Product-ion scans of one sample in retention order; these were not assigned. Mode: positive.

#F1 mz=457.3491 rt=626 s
|m/z|int|
|---:|---:|
|196.096|5|
|457.349|100|

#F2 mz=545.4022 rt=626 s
|m/z|int|
|---:|---:|
|239.084|4|
|543.388|8|
|545.401|100|

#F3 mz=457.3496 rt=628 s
|m/z|int|
|---:|---:|
|197.078|4|
|237.109|6|
|267.115|4|
|309.122|5|
|457.348|100|

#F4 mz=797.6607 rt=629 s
|m/z|int|
|---:|---:|
|177.087|4|
|253.104|4|
|293.167|5|
|307.152|4|
|517.416|14|
|518.421|8|
|557.446|9|
|794.632|4|
|795.536|6|
|797.662|100|

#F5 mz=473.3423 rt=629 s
|m/z|int|
|---:|---:|
|209.075|5|
|471.307|4|
|471.362|4|
|473.344|100|

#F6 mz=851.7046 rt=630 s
|m/z|int|
|---:|---:|
|345.277|4|
|529.426|19|
|530.424|6|
|581.444|4|
|625.514|18|
|626.524|5|
|851.711|100|

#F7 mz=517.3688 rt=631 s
|m/z|int|
|---:|---:|
|195.094|4|
|209.073|3|
|271.121|3|
|403.277|3|
|515.360|8|
|517.373|100|

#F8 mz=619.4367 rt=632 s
|m/z|int|
|---:|---:|
|193.083|3|
|313.157|3|
|329.155|3|
|349.167|2|
|540.006|2|
|617.418|4|
|619.437|100|

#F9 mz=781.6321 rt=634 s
|m/z|int|
|---:|---:|
|181.087|2|
|223.200|2|
|237.182|3|
|238.200|2|
|251.124|3|
|301.216|36|
|302.212|4|
|329.159|2|
|497.425|2|
|499.378|3|
|541.425|21|
|542.425|8|
|779.518|3|
|781.633|100|

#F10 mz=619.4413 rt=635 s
|m/z|int|
|---:|---:|
|207.099|3|
|235.130|4|
|329.155|3|
|338.344|8|
|339.343|3|
|355.367|6|
|540.014|5|
|617.367|3|
|617.429|4|
|619.439|100|

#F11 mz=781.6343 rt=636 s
|m/z|int|
|---:|---:|
|181.089|2|
|201.163|2|
|223.206|3|
|237.115|2|
|237.186|9|
|238.189|2|
|255.196|2|
|263.197|2|
|301.216|33|
|302.220|7|
|319.227|2|
|383.197|2|
|541.424|20|
|542.432|5|
|779.373|2|
|779.427|2|
|779.501|2|
|781.634|100|

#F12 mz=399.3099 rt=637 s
|m/z|int|
|---:|---:|
|379.314|3|
|397.191|6|
|399.310|100|

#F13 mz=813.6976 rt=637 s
|m/z|int|
|---:|---:|
|180.072|2|
|235.129|2|
|307.185|2|
|323.147|2|
|411.195|2|
|489.391|15|
|490.400|7|
|517.415|3|
|587.500|6|
|588.501|2|
|588.527|2|
|743.616|2|
|771.648|2|
|811.685|10|
|811.768|2|
|813.699|100|

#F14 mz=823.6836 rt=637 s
|m/z|int|
|---:|---:|
|209.083|3|
|251.123|2|
|303.228|4|
|543.441|25|
|544.447|13|
|545.452|3|
|583.470|19|
|584.478|7|
|585.475|3|
|615.530|3|
|783.651|3|
|784.651|3|
|820.609|3|
|821.609|4|
|823.683|100|

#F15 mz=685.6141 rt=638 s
|m/z|int|
|---:|---:|
|181.084|10|
|195.098|6|
|209.079|7|
|237.110|7|
|281.140|5|
|341.156|6|
|347.290|12|
|369.188|9|
|381.190|6|
|383.200|5|
|685.610|100|

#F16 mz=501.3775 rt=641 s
|m/z|int|
|---:|---:|
|181.083|5|
|195.095|4|
|197.079|4|
|211.097|4|
|223.091|4|
|235.128|3|
|237.109|3|
|281.137|4|
|295.155|6|
|403.319|4|
|499.255|4|
|499.369|5|
|501.379|100|

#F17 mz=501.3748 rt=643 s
|m/z|int|
|---:|---:|
|181.081|4|
|183.061|4|
|501.376|100|

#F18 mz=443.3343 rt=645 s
|m/z|int|
|---:|---:|
|164.081|4|
|179.068|2|
|181.085|3|
|197.079|3|
|237.110|4|
|255.115|2|
|311.150|2|
|441.313|2|
|443.334|100|

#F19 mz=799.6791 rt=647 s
|m/z|int|
|---:|---:|
|197.073|4|
|253.101|3|
|319.225|4|
|489.386|3|
|573.483|10|
|797.493|3|
|797.736|3|
|799.677|100|

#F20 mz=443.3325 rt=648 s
|m/z|int|
|---:|---:|
|195.100|3|
|251.124|4|
|367.183|3|
|441.321|4|
|443.332|100|

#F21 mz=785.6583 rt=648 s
|m/z|int|
|---:|---:|
|195.100|2|
|223.095|2|
|253.137|2|
|255.119|2|
|387.207|2|
|503.410|15|
|504.406|5|
|505.423|2|
|543.436|11|
|544.439|5|
|545.450|11|
|546.454|7|
|547.445|4|
|783.397|2|
|783.649|34|
|785.662|100|

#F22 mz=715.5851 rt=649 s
|m/z|int|
|---:|---:|
|181.076|3|
|195.100|3|
|197.079|4|
|209.079|4|
|223.097|4|
|489.391|10|
|490.391|3|
|713.586|4|
|713.637|4|
|715.584|100|

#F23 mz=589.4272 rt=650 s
|m/z|int|
|---:|---:|
|347.217|5|
|587.383|6|
|589.428|100|

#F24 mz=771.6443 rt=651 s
|m/z|int|
|---:|---:|
|195.098|3|
|447.345|4|
|529.422|20|
|530.422|10|
|531.433|6|
|768.647|3|
|769.630|62|
|771.645|100|

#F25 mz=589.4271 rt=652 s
|m/z|int|
|---:|---:|
|209.074|6|
|221.116|5|
|255.120|4|
|587.364|6|
|589.424|100|

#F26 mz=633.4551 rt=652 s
|m/z|int|
|---:|---:|
|181.084|9|
|197.080|9|
|324.328|9|
|329.158|7|
|573.448|6|
|631.444|8|
|633.454|100|

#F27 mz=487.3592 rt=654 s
|m/z|int|
|---:|---:|
|173.079|2|
|181.087|2|
|197.071|2|
|223.095|2|
|237.106|2|
|275.160|2|
|297.133|2|
|305.151|2|
|485.348|3|
|487.359|100|

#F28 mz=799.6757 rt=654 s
|m/z|int|
|---:|---:|
|295.152|2|
|353.197|2|
|489.389|5|
|503.409|2|
|573.485|5|
|730.613|2|
|797.717|2|
|799.679|100|

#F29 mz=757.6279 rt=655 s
|m/z|int|
|---:|---:|
|181.088|4|
|195.099|3|
|237.110|4|
|253.105|4|
|255.122|3|
|267.124|5|
|587.494|4|
|755.650|3|
|757.629|100|

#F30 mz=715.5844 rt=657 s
|m/z|int|
|---:|---:|
|183.060|1|
|195.098|1|
|197.082|1|
|207.094|1|
|209.082|1|
|224.104|1|
|239.086|1|
|263.198|1|
|267.120|1|
|267.192|2|
|489.396|4|
|713.407|1|
|713.632|1|
|715.584|100|

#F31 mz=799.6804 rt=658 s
|m/z|int|
|---:|---:|
|195.097|1|
|237.105|1|
|253.107|2|
|408.199|1|
|425.215|1|
|435.232|1|
|489.396|2|
|490.395|2|
|503.417|1|
|531.439|1|
|573.480|4|
|575.487|1|
|729.600|1|
|757.628|1|
|758.632|1|
|796.672|1|
|797.736|2|
|799.679|100|

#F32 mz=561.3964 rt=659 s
|m/z|int|
|---:|---:|
|307.150|3|
|559.384|10|
|559.474|3|
|561.396|100|

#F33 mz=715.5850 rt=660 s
|m/z|int|
|---:|---:|
|179.063|2|
|181.087|3|
|197.078|2|
|237.111|1|
|249.175|2|
|255.118|3|
|313.210|2|
|329.157|1|
|369.191|2|
|489.391|5|
|490.399|2|
|651.535|7|
|652.535|2|
|712.617|1|
|713.444|2|
|713.585|2|
|715.587|100|

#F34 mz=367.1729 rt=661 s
|m/z|int|
|---:|---:|
|165.046|41|
|179.068|100|
|181.082|50|
|193.083|40|
|221.117|66|
|237.106|73|
|238.113|51|
|277.142|41|
|284.292|69|
|291.122|44|
|365.156|86|
|365.198|78|

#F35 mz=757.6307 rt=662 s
|m/z|int|
|---:|---:|
|181.085|2|
|183.062|2|
|209.079|2|
|223.094|2|
|239.123|1|
|255.120|2|
|269.135|2|
|309.130|2|
|369.184|2|
|395.166|2|
|419.315|7|
|420.318|2|
|433.331|8|
|487.435|3|
|501.446|2|
|502.453|2|
|517.422|18|
|518.427|7|
|545.459|2|
|754.628|1|
|755.676|8|
|757.633|100|

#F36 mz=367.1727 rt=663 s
|m/z|int|
|---:|---:|
|163.076|54|
|177.088|33|
|179.065|33|
|181.083|66|
|193.084|47|
|197.114|33|
|198.119|36|
|209.078|44|
|221.113|44|
|225.072|39|
|251.125|48|
|281.139|39|
|307.115|48|
|309.168|100|
|365.175|54|

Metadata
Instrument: maXis
Run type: standard
Material: synthetic acyl ester mixture with fatty acid C15:1
Method: LC-MS/MS, maXis Q-ToF, positive mode
Study: Synthetic mixtures of acyl esters
MassIVE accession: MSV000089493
